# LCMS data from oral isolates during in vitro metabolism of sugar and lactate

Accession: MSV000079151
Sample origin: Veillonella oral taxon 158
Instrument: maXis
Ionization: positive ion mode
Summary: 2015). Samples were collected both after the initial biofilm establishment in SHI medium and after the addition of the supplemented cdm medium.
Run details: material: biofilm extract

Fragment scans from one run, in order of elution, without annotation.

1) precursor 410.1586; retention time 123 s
341.237/4.18
335.092/15.78
329.099/6.73
325.107/4.06
318.110/4.64
318.085/8.94
317.083/27.56
303.065/5.46
300.077/4.00
299.067/10.50
281.099/10.45
280.096/100.00
271.074/3.95
261.125/6.21
212.985/3.89
205.081/3.83
203.060/3.83
156.080/4.18
155.080/9.58
154.076/3.89
136.074/8.65
107.047/6.15

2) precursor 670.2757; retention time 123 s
565.196/3.23
540.713/7.92
540.211/9.51
495.203/4.56
477.196/3.72
430.668/4.09
413.680/2.56
413.264/6.85
411.665/3.86
411.158/8.84
410.656/49.98
410.153/50.49
335.091/4.12
317.101/4.16
299.086/3.49
298.835/2.73
281.100/7.58
280.097/100.00
279.917/2.76
279.837/2.56
262.122/2.56
261.123/9.94

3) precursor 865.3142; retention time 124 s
608.199/5.28
607.192/11.72
606.195/40.84
605.188/94.58
603.173/4.86
560.182/8.34
559.187/32.54
410.068/4.17
405.087/5.02
382.125/4.81
364.093/19.81
363.086/99.37
346.080/20.86
345.074/100.00
344.062/3.86
343.066/6.34
336.091/9.03
335.090/38.40
318.079/7.03
317.079/37.99
317.028/3.64
299.069/29.32

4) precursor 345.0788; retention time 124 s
345.077/62.26
343.103/15.69
336.092/22.64
335.090/75.59
325.089/10.38
318.083/22.05
317.078/100.00
304.133/8.02
299.068/47.75
283.110/15.80
266.110/7.78
257.101/20.75
251.057/7.78
245.040/8.02
229.043/10.26
197.125/16.04
193.020/10.50
175.004/21.00
163.087/9.20
153.140/8.14
151.123/7.67
107.049/7.78

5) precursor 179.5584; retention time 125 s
178.055/12.11
177.053/100.00
169.023/10.90
168.134/15.58
168.047/58.30
166.069/11.59
165.019/15.58
163.059/10.72
159.045/23.54
154.051/19.56
151.121/11.42
150.037/11.07
148.046/11.07
146.055/33.57
145.047/12.11
137.053/14.54
135.011/11.94
123.027/13.15
120.021/11.77
116.034/11.24
107.049/40.14
101.002/15.75

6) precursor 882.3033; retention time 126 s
835.192/7.74
624.185/7.16
624.049/7.16
623.176/36.13
622.180/100.00
578.166/9.35
577.168/9.93
493.061/6.93
382.056/6.70
380.077/93.90
362.061/47.46
361.045/20.90
335.088/9.70
335.055/9.12
334.056/11.43
333.048/18.25
332.049/7.39
318.055/6.81
317.077/18.25
316.051/10.63
227.013/7.62
209.004/6.81

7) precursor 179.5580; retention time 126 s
177.054/100.00
175.077/14.84
170.046/16.77
168.048/46.46
159.123/12.90
159.042/65.19
157.831/12.68
154.018/13.33
151.983/12.04
150.039/29.03
147.057/16.35
147.020/12.26
146.056/12.04
139.004/12.90
137.049/14.84
136.096/15.05
136.049/12.90
122.029/14.20
110.984/12.04
107.050/32.69
105.931/14.20
98.058/12.90

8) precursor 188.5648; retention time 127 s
177.054/100.00
168.049/40.92
159.042/29.03
158.028/8.39
150.038/15.27
149.121/7.81
147.933/7.57
146.971/7.23
146.055/30.42
141.034/9.33
140.036/7.69
138.025/7.34
137.915/8.04
137.050/7.46
130.961/9.33
129.091/8.51
128.041/8.62
125.026/7.34
124.007/7.11
119.054/8.04
107.048/14.81
97.969/7.34

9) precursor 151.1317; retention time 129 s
151.129/41.15
147.057/7.89
139.051/10.15
136.108/13.11
135.104/100.00
134.935/3.38
134.096/42.14
134.014/7.75
133.092/5.64
132.068/7.19
128.017/6.20
121.081/7.61
120.082/31.99
118.067/6.76
111.096/4.09
110.972/7.61
110.080/4.23
109.076/6.62
106.069/5.92
99.987/5.21
93.074/6.76

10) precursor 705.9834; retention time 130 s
705.980/44.34
689.992/13.16
645.010/38.11
644.007/100.00
622.017/21.47
603.021/18.93
602.020/50.83
601.972/12.93
599.942/13.39
582.012/27.03
572.608/12.71
569.013/13.39
553.886/19.17
448.030/12.01
439.107/12.71
435.968/11.78
432.017/15.93
378.126/14.78
363.184/12.01
309.109/12.71
291.009/12.93
257.963/11.78

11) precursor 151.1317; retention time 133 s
151.132/24.53
136.106/20.28
135.996/4.44
135.167/3.67
135.105/100.00
134.956/7.14
134.096/47.89
133.008/10.62
132.963/5.02
132.001/11.78
130.024/11.20
128.984/8.50
128.026/13.90
122.082/7.53
120.089/8.50
110.976/9.85
110.009/15.25
104.009/10.62
93.070/7.53

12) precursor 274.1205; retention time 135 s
257.238/17.26
256.116/13.48
251.137/12.77
251.007/12.29
246.994/13.71
233.118/14.66
232.931/12.77
212.921/18.91
209.111/11.82
207.018/15.60
195.100/15.37
195.061/16.08
191.974/13.48
186.925/13.95
175.040/12.77
172.025/11.82
169.127/13.71
158.930/16.08
149.007/12.29
144.087/11.58
136.935/20.57
130.064/100.00

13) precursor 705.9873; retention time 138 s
646.012/14.90
645.017/13.66
644.009/100.00
638.959/8.70
633.908/7.45
602.021/11.96
589.358/8.85
583.022/7.45
582.911/8.07
581.096/7.45
540.011/13.20
538.025/7.92
537.102/8.39
535.949/8.70
519.691/9.47
497.978/11.18
490.801/7.45
436.346/8.07
391.410/7.45
365.394/9.94
343.999/10.56
329.956/7.30

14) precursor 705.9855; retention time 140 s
690.007/12.15
685.979/8.50
662.012/8.91
657.733/8.70
645.012/18.42
644.008/100.00
622.011/17.81
620.977/9.92
603.037/12.95
602.026/20.64
592.880/9.52
582.004/11.74
538.417/12.76
483.570/12.35
475.942/8.30
465.227/13.35
395.982/11.13
393.969/16.60
376.865/11.94
336.948/11.13
288.975/8.30
282.048/8.30

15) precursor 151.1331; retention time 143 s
148.109/9.82
146.995/8.18
138.078/10.00
136.109/11.09
135.104/93.61
134.096/100.00
133.924/11.82
132.083/9.82
132.003/14.36
130.999/9.09
110.978/12.55
110.078/9.63
110.008/19.83
99.987/11.09
97.993/10.18
97.971/12.00
94.066/8.91

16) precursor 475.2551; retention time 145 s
473.226/4.80
408.048/4.48
388.254/4.64
377.193/5.11
368.177/5.11
276.111/4.40
269.092/4.32
267.133/10.31
266.926/5.60
251.126/4.96
251.084/16.94
250.172/5.91
250.127/29.98
249.121/100.00
249.076/4.88
248.143/4.88
248.090/5.04
227.137/11.67
220.914/4.40
197.031/5.28
140.899/4.88
98.986/4.88

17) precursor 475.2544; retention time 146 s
473.233/18.02
461.197/7.49
384.280/9.14
374.200/9.77
365.174/9.52
337.208/6.98
309.098/9.64
301.117/7.62
292.035/9.14
289.114/17.76
267.130/26.03
265.100/9.77
252.086/8.37
251.082/46.70
250.154/8.88
250.122/27.29
249.120/100.00
247.099/7.23
181.137/8.37
178.017/7.49
176.991/6.85
136.114/10.41

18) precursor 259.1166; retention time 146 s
241.055/77.93
236.949/76.66
236.128/74.04
235.099/72.77
219.110/85.71
215.186/67.54
200.930/70.15
182.054/92.22
171.034/72.77
171.001/70.15
166.081/100.00
164.945/93.49
157.106/77.93
152.998/87.06
152.039/66.23
146.995/87.06
136.076/92.22
135.120/87.06
129.054/100.00
121.105/79.21
111.018/83.10
103.075/71.43

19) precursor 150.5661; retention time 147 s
148.065/7.71
139.923/5.31
138.088/7.04
137.957/5.58
137.000/6.77
136.106/15.54
135.908/5.18
135.103/100.00
134.097/67.49
133.099/10.89
133.000/8.11
132.003/32.56
128.012/7.04
122.099/7.44
121.081/5.98
120.080/21.39
116.036/7.57
112.955/4.12
110.005/9.16
107.071/5.85
105.067/7.17

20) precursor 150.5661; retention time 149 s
148.114/6.27
136.105/17.14
135.104/100.00
135.018/7.00
134.097/28.84
133.085/4.70
132.957/5.75
132.005/7.11
130.947/5.12
128.987/4.70
128.021/4.81
122.018/5.85
120.078/12.95
113.093/4.70
109.124/3.14
108.987/6.80
108.021/4.91
107.090/5.96
93.068/5.85
88.012/5.43

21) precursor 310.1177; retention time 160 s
308.152/9.36
305.103/85.94
289.126/10.57
287.090/100.00
280.106/8.76
278.105/8.61
277.110/13.89
270.082/9.22
269.081/77.20
259.098/14.95
249.097/9.82
241.085/20.40
235.092/17.37
225.115/11.03
223.075/15.10
216.060/9.52
169.098/9.06
167.081/8.61
163.985/9.36
134.981/8.61
131.086/9.82
84.962/8.76

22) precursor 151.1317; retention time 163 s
151.131/19.75
138.076/3.05
137.111/4.24
136.108/17.81
135.819/2.58
135.103/100.00
134.096/30.46
132.079/4.24
132.006/3.23
122.097/6.00
121.083/6.46
120.078/4.24
118.962/2.95
118.063/4.61
117.053/3.51
107.071/4.61
105.067/4.98
104.007/4.15
91.052/6.00

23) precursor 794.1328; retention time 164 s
749.991/5.26
711.797/5.60
705.974/6.48
626.952/5.26
623.032/6.13
622.024/19.01
607.046/4.99
568.899/4.73
533.970/6.65
529.340/4.73
527.199/5.08
473.917/5.26
440.505/4.73
422.972/5.60
316.940/4.82
175.124/4.90
174.106/15.67
173.106/100.00
172.061/6.65
145.084/16.72
144.080/81.15
142.061/5.78

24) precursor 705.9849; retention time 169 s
705.981/27.76
665.961/7.28
646.024/5.93
645.015/15.50
644.008/100.00
625.887/5.53
622.029/5.80
602.065/7.28
602.015/14.95
582.004/11.05
549.972/7.28
543.964/5.53
525.273/6.47
514.938/7.01
506.040/5.80
496.181/6.06
477.998/7.14
467.875/5.80
432.989/6.34
356.953/5.93
320.913/6.34
268.975/7.01

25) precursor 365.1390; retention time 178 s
351.020/10.47
350.206/9.52
320.067/10.31
319.062/10.16
317.084/13.33
304.098/9.20
303.078/10.47
301.051/15.23
285.051/9.05
273.052/10.63
267.062/10.00
255.041/8.73
245.077/9.20
236.043/10.95
219.918/8.89
214.924/8.73
193.080/23.80
185.118/13.49
184.113/10.31
183.112/100.00
155.118/48.41
127.124/9.68

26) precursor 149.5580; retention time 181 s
146.997/10.94
137.114/7.79
136.109/14.10
136.007/9.78
135.104/100.00
134.098/85.60
134.058/6.30
132.003/14.43
120.083/16.25
110.103/7.63
110.015/11.77
106.065/18.58
98.984/7.13
93.059/12.44
75.949/8.29

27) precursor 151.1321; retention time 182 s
151.132/33.68
149.021/5.20
148.109/5.40
146.992/8.11
136.109/19.33
135.104/100.00
134.097/38.33
133.991/7.07
132.079/4.88
132.001/5.51
128.984/4.78
128.960/6.13
120.082/23.28
118.983/5.09
117.068/5.09
116.971/5.20
109.103/7.48
109.049/8.11
108.081/5.82
106.077/4.68
94.063/7.07
91.056/5.82

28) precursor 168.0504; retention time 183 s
168.047/100.00
166.122/47.80
153.020/40.43
151.120/42.65
151.040/32.35
148.058/44.85
146.055/44.12
146.033/40.43
143.993/33.08
142.066/33.81
142.031/32.35
140.951/36.04
139.020/41.19
134.990/35.30
128.989/36.77
126.056/41.19
125.990/61.77
116.045/41.92
115.055/43.38
113.008/29.42
110.980/47.07
84.979/47.80

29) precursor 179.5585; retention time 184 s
177.053/73.14
172.785/11.33
170.091/10.68
168.103/11.16
168.048/100.00
167.995/10.52
160.048/15.70
159.045/39.16
154.067/15.05
151.042/11.98
150.036/22.66
145.049/10.68
144.027/10.52
139.044/11.00
137.048/20.39
130.065/18.44
128.041/12.62
120.085/13.11
119.039/22.33
118.071/11.33
101.952/12.13
95.002/11.49

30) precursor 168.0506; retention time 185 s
168.048/73.97
159.043/54.15
156.944/61.47
156.038/69.78
148.073/62.50
147.057/59.38
145.051/61.47
140.048/53.12
129.066/64.60
128.989/62.50
126.065/56.25
125.985/88.53
125.097/62.50
124.011/68.75
121.024/65.62
120.085/90.62
119.040/65.62
115.051/100.00
110.068/55.22
109.072/67.72
93.068/98.97
91.076/81.25

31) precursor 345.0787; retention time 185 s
345.077/39.60
343.246/9.33
343.106/20.13
337.103/9.33
336.092/16.70
335.092/100.00
319.100/12.93
317.262/10.47
317.079/46.66
311.001/10.31
299.070/50.10
285.078/9.66
261.123/10.31
250.084/10.64
231.119/9.33
228.040/13.10
226.058/11.29
187.124/9.66
171.112/13.75
163.071/16.86
163.005/9.33
152.003/18.82

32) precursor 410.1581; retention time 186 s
407.104/17.03
391.232/15.83
387.130/13.43
373.065/19.42
369.258/14.87
368.060/14.87
362.107/13.90
359.246/18.23
341.228/18.95
314.034/14.39
302.891/14.15
282.108/28.05
281.107/27.81
280.097/100.00
265.056/15.59
242.117/15.59
236.034/16.55
213.055/13.43
209.033/13.18
203.119/15.83
141.955/16.06
115.957/13.90

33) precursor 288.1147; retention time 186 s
288.113/100.00
286.291/23.41
286.114/25.76
283.196/19.73
275.988/27.10
269.125/17.72
268.150/19.07
265.111/18.40
259.061/20.40
258.244/17.72
256.122/18.40
211.143/27.42
204.079/18.05
191.062/20.07
187.056/25.76
185.107/18.73
183.955/19.73
166.118/17.40
165.008/26.10
113.031/17.05
110.946/22.07
103.075/18.40

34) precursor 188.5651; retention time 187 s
185.073/21.19
181.027/21.00
177.077/24.76
175.082/24.16
173.081/67.14
170.074/37.04
169.002/18.21
165.135/20.59
164.075/56.25
161.072/61.77
152.063/44.95
147.039/16.24
145.954/27.93
145.930/19.80
143.059/100.00
134.055/22.97
125.070/21.00
125.049/42.97
124.008/19.60
118.968/22.97
109.072/17.63
100.990/17.22

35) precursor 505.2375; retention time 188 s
505.231/34.55
489.254/5.30
477.240/4.89
332.120/17.10
331.116/64.55
322.148/3.20
321.137/3.64
315.131/4.15
315.116/2.83
314.108/20.72
313.107/100.00
304.125/5.03
303.122/27.81
297.096/2.94
296.101/4.93
295.096/45.21
285.112/25.20
268.104/3.00
267.101/26.44
249.091/8.37
211.143/2.97
193.136/5.60

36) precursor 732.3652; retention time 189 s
542.239/10.65
541.238/29.91
540.233/79.98
538.212/6.84
526.209/6.84
524.217/9.03
523.211/32.52
522.220/56.40
521.206/43.51
497.214/7.97
495.221/6.98
494.219/8.39
493.211/23.97
349.109/22.63
348.107/78.12
330.096/100.00
329.079/22.07
312.084/38.23
311.069/10.86
309.069/7.05
269.057/9.80
267.106/10.08

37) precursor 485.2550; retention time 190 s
485.249/100.00
483.254/55.76
466.246/9.85
465.244/14.05
443.165/7.03
370.166/9.12
360.199/9.77
352.162/16.24
331.112/8.21
313.107/8.12
293.123/17.15
293.041/8.39
291.127/6.75
273.068/6.84
265.131/11.04
255.106/6.93
249.099/7.21
247.123/9.67
212.148/7.21
199.042/6.48
183.148/6.75
162.028/10.31

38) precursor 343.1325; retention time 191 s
343.128/100.00
341.191/10.03
331.129/10.19
319.117/16.05
313.190/9.11
313.109/8.95
301.118/9.88
299.145/8.64
295.092/8.80
285.112/9.72
284.081/10.49
273.044/8.49
241.038/9.41
240.121/8.95
202.125/9.57
192.993/9.88
189.029/8.18
188.040/8.80
172.932/8.64
167.119/10.19
166.135/10.80
163.076/8.64

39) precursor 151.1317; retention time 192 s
151.131/18.90
146.029/4.88
137.121/3.89
137.042/4.61
136.107/16.01
136.071/5.61
135.104/100.00
134.943/5.34
134.093/26.77
133.018/7.41
133.002/5.34
132.006/4.07
128.028/4.88
122.098/4.16
122.084/4.70
120.078/4.97
119.068/4.25
116.928/4.43
110.980/4.88
110.011/3.80
104.047/4.34
96.041/5.34

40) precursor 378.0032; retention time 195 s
369.013/37.67
352.997/17.62
333.120/20.06
331.216/20.33
331.116/56.38
322.016/18.16
313.107/100.00
303.123/31.45
299.066/23.31
297.109/26.84
295.091/25.75
267.103/26.30
263.891/17.62
249.088/46.08
243.088/43.65
233.127/30.62
216.072/17.62
209.010/19.52
198.064/28.45
172.084/23.58
168.044/20.33
166.061/20.33

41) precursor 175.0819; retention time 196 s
173.084/25.17
165.136/80.86
164.073/22.81
161.069/58.74
154.014/24.16
152.065/100.00
148.041/25.51
146.064/25.51
143.060/66.80
141.069/22.14
141.034/25.17
139.027/22.49
137.058/26.86
135.003/22.49
134.056/23.83
132.001/34.57
131.038/22.81
129.061/23.16
126.052/23.83
125.049/25.17
124.006/28.20
115.014/23.16

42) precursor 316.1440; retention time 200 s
316.141/71.34
314.148/14.44
311.130/23.33
305.130/15.78
293.127/100.00
292.124/23.56
291.123/73.34
289.114/21.34
273.118/19.78
255.110/20.45
243.895/19.56
243.100/14.44
231.076/15.11
225.113/15.78
211.143/30.00
209.108/13.78
194.139/14.44
188.067/14.22
180.043/33.33
162.031/26.00
160.036/35.11
107.968/29.79

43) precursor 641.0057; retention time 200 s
585.023/49.54
533.152/62.40
520.254/86.23
432.244/48.63
431.170/100.00
431.004/54.15
430.676/54.15
430.038/56.88
429.287/55.03
320.005/52.29
312.118/61.47
310.163/55.96
304.056/60.55
294.100/58.69
289.135/55.03
265.043/65.14
259.994/56.88
253.118/54.15
220.937/51.37
211.141/76.12
191.024/55.03
90.982/55.03

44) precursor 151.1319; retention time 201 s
151.129/40.26
146.889/3.08
136.108/13.17
135.103/100.00
134.097/30.65
132.002/6.16
131.075/6.90
128.012/7.76
125.055/10.71
123.089/7.76
122.097/4.06
121.081/5.42
120.082/5.54
118.065/7.51
116.990/7.14
105.065/6.40
93.068/7.14

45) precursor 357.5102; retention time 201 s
355.701/5.58
346.693/5.25
345.693/5.07
345.194/15.05
344.693/71.78
344.191/100.00
344.088/4.97
335.686/8.77
335.187/19.23
303.123/17.54
286.119/6.33
285.113/22.28
267.102/28.71
250.094/7.41
249.090/12.99
248.126/7.93
217.126/5.30
211.144/16.27
194.117/5.16
192.090/6.62
183.150/7.88
165.135/6.38

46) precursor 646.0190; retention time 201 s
644.007/72.17
602.028/6.10
582.023/7.69
454.227/6.28
445.066/5.83
443.258/6.90
440.753/21.84
440.253/73.39
434.784/6.19
360.209/5.75
355.696/6.19
353.189/10.08
347.188/7.60
344.691/8.75
344.190/100.00
337.925/6.54
337.815/6.45
335.185/25.90
262.090/8.93
248.127/20.96
244.081/9.81
211.141/9.64

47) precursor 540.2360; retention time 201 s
538.204/100.00
522.221/19.45
512.216/26.27
479.262/33.59
449.145/22.99
443.252/19.70
433.269/52.29
432.770/77.78
432.258/19.95
337.200/44.70
336.703/52.29
336.201/46.97
331.665/18.18
330.169/19.19
329.210/30.57
328.667/23.49
267.061/18.43
253.998/41.92
223.016/18.18
211.143/49.49
174.993/28.03
138.125/26.51

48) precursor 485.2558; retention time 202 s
485.251/100.00
483.255/53.37
465.244/13.61
445.237/5.16
358.207/7.77
294.127/4.06
293.125/15.64
291.129/9.50
275.113/3.96
273.118/11.03
265.130/10.68
255.111/3.91
250.119/4.44
247.120/9.55
245.126/3.88
233.124/4.21
231.068/3.91
211.144/10.38
190.061/4.79
183.149/4.74
180.042/4.69
162.031/10.15

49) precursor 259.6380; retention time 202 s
257.134/54.35
250.123/14.65
249.085/7.50
248.128/100.00
241.134/7.73
239.120/14.18
230.122/7.15
227.094/7.50
225.053/14.65
215.029/6.81
211.141/12.57
211.043/7.15
210.030/8.42
207.047/10.50
205.067/6.92
171.090/12.81
165.137/12.46
162.016/7.15
141.995/6.57
138.020/9.34
136.033/6.81
98.059/7.96

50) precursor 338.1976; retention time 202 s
332.121/30.05
331.116/93.31
315.137/11.88
314.109/16.94
313.107/100.00
306.700/11.20
304.124/10.79
303.124/33.74
297.125/18.31
296.025/9.16
295.092/58.89
285.113/17.63
279.119/9.84
268.105/9.29
267.095/19.13
254.097/9.70
250.089/12.57
249.088/21.03
226.010/10.93
211.142/9.97
193.133/14.21
191.087/9.56

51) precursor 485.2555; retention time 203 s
485.250/100.00
483.255/56.30
466.247/6.92
465.244/7.92
462.550/6.77
437.254/13.70
417.253/5.46
373.165/10.08
358.209/7.46
341.207/6.08
297.130/12.38
293.123/17.00
291.127/11.54
273.120/8.07
255.110/6.77
232.106/6.08
211.139/12.46
180.040/10.31
176.042/5.46
162.031/9.84
154.083/5.46
138.127/7.85

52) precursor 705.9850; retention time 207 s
686.996/10.87
646.009/20.15
645.013/23.52
644.008/100.00
603.008/9.09
602.018/19.76
591.984/13.44
583.012/10.67
542.030/9.29
533.124/11.27
520.009/11.27
512.980/9.88
507.958/9.29
495.189/10.28
492.402/11.66
417.412/9.88
375.919/13.05
371.971/9.48
357.901/9.29
352.974/11.07
349.007/13.83
316.971/11.46

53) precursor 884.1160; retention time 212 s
771.448/3.01
728.994/3.55
696.990/3.06
645.014/6.22
644.009/53.03
643.550/3.90
637.481/2.62
562.056/2.81
481.808/2.66
450.967/2.86
400.382/3.55
377.998/2.91
372.001/3.31
360.050/3.11
357.062/3.70
304.101/3.60
267.120/3.35
265.100/6.41
264.092/17.76
263.154/2.76
263.088/100.00
155.033/2.81

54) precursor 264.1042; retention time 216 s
264.101/100.00
262.098/3.20
245.127/4.32
213.078/3.84
200.068/2.32
199.063/8.07
177.022/3.39
173.026/3.91
172.113/3.00
169.056/3.97
169.012/2.68
161.135/2.42
160.049/6.29
154.075/5.87
153.065/2.94
151.041/3.62
138.058/3.94
127.034/2.36
120.081/8.59
117.033/2.49
98.060/3.13
97.038/3.49

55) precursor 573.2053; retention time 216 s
557.214/3.33
528.196/2.99
527.197/7.81
511.287/3.18
452.553/6.99
349.102/4.71
349.082/3.70
348.094/10.91
347.092/62.06
331.091/3.55
330.082/18.36
329.081/100.00
327.233/4.00
321.095/2.88
320.101/17.27
319.096/68.36
302.093/13.94
301.086/82.42
287.086/4.22
285.073/3.36
284.077/6.77
283.075/50.63

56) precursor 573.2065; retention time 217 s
527.190/9.29
477.137/7.34
470.552/6.99
453.044/14.22
452.542/8.48
427.989/9.63
348.092/28.10
347.093/97.80
346.078/11.58
330.084/30.05
329.081/87.06
328.974/7.11
327.228/11.13
327.056/9.41
320.097/16.63
319.095/57.47
302.090/19.15
301.085/100.00
284.077/23.28
283.073/36.35
219.101/7.11
152.071/7.80

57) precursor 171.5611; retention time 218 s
169.058/53.27
168.053/16.92
165.072/14.23
163.079/10.77
161.051/15.00
160.051/100.00
151.019/11.92
150.030/20.19
150.013/11.73
144.080/11.15
143.057/13.27
134.986/10.58
134.940/12.70
132.000/19.04
129.057/11.54
129.021/10.77
125.079/11.35
115.038/14.81
108.010/10.58
103.052/12.12
95.074/11.15
91.076/11.15

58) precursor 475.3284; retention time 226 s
454.554/62.29
453.056/60.52
452.553/98.24
352.134/50.85
345.111/51.74
340.237/50.00
332.046/51.74
327.013/50.85
317.241/52.62
306.118/50.00
306.055/57.91
301.085/100.00
284.073/59.62
268.962/57.00
267.109/73.66
249.949/66.67
245.131/53.50
231.903/54.38
229.090/51.74
211.139/50.85
188.913/52.62
120.078/57.91

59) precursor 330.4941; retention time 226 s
320.100/15.99
319.096/100.00
310.101/7.86
302.087/35.52
301.084/96.97
288.056/8.12
284.076/14.42
283.074/77.44
266.097/8.65
251.074/8.52
249.083/8.78
246.131/9.57
240.056/8.26
228.038/12.71
226.061/10.49
224.004/7.47
217.047/9.31
200.014/8.26
194.078/7.47
188.031/7.60
187.013/9.44
154.016/9.70

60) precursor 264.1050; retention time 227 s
264.102/100.00
246.129/3.54
245.128/7.81
228.073/1.46
217.136/1.71
201.137/3.34
199.122/1.44
199.063/5.62
190.056/2.51
184.116/1.46
172.113/2.08
169.058/2.26
160.052/5.41
155.080/2.25
154.074/2.73
153.063/2.01
151.047/4.41
142.040/1.45
138.056/2.26
137.049/1.60
136.006/2.55
120.080/2.26
